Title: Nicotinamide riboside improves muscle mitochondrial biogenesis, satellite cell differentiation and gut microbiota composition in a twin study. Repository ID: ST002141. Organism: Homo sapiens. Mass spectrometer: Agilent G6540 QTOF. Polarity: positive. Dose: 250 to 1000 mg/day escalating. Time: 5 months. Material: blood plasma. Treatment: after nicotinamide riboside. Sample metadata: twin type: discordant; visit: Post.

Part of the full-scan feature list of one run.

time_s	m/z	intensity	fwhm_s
419	267.954	4.6e2	5
419	184.145	4.1e2	8
419	170.128	4.0e2	12
419	93.045	3.9e2	2
420	136.112	8.5e2	7
420	600.468	7.0e2	28
420	130.086	7.0e2	4
420	256.001	4.1e2	5
420	524.068	7.2e2	4
420	375.067	4.9e2	4
421	212.143	4.7e2	6
421	333.299	4.6e2	17
421	644.495	4.3e2	24
421	145.985	4.1e2	6
422	83.060	4.7e2	7
422	437.344	3.9e2	10
422	226.158	6.2e2	13
422	157.133	4.5e2	31
423	336.318	6.2e2	6
423	146.079	4.8e2	9
424	182.986	1.1e3	12
425	394.163	9.6e2	7
425	312.325	5.2e2	6
425	425.367	4.3e2	3
425	226.181	4.5e2	9
426	184.986	8.6e2	12
427	239.150	5.8e2	12
427	336.323	5.2e2	9
427	262.255	4.1e2	3
427	565.566	5.2e2	22
427	312.362	5.0e2	7
427	437.348	4.8e2	5
428	282.279	3.8e2	4
428	130.097	1.3e3	2
428	116.071	1.0e3	3
428	145.985	7.0e2	5
428	139.050	6.2e2	8
428	279.156	3.9e2	10
429	349.230	1.2e3	2
429	158.092	7.4e2	2
429	322.286	5.8e2	22
430	351.331	3.8e2	4
430	358.094	4.3e2	7
431	377.326	5.2e2	8
432	147.077	4.9e2	9
433	227.173	7.6e2	14
433	428.335	5.9e2	13
433	266.224	5.4e2	15
433	165.111	4.9e2	3
433	429.402	4.1e2	7
433	174.955	4.4e2	13
434	382.379	1.1e3	26
434	378.325	4.5e2	16
434	312.358	4.3e2	5
435	227.176	5.1e2	8
436	308.294	7.2e2	28
436	199.132	7.3e2	4
436	211.087	4.8e2	2
437	169.095	7.1e2	4
437	707.489	4.9e2	27
437	158.964	3.9e2	7
438	435.321	9.9e2	4
438	112.039	4.6e2	16
438	416.146	4.5e2	7
438	347.137	1.2e3	2
438	129.102	8.2e2	15
438	483.407	6.5e2	25
438	226.157	5.1e2	6
439	176.124	5.1e2	4
439	157.061	4.0e2	12
439	170.092	4.9e2	10
439	111.055	4.3e2	5
440	364.340	7.9e2	9
440	243.287	6.2e2	11
440	497.420	4.9e2	12
440	664.461	4.8e2	6
441	276.196	9.4e2	15
441	115.086	2.1e3	4
441	70.065	7.3e2	2
442	614.481	6.6e2	8
442	708.507	5.9e2	15
442	316.321	4.5e2	7
442	141.958	1.3e3	13
443	167.013	7.9e2	13
443	336.324	6.7e2	5
443	225.132	6.2e2	16
443	340.349	4.6e2	18
444	64.016	1.3e3	19
444	172.956	8.1e2	10
444	227.173	7.2e2	13
444	226.180	7.2e2	12
444	538.540	5.0e2	24
444	234.957	4.8e2	7
444	213.196	4.8e2	5
445	212.143	5.9e2	22
445	384.403	5.5e2	23
445	131.929	3.9e2	11
445	413.266	5.7e2	11
445	322.285	4.5e2	9
445	229.200	4.2e2	10
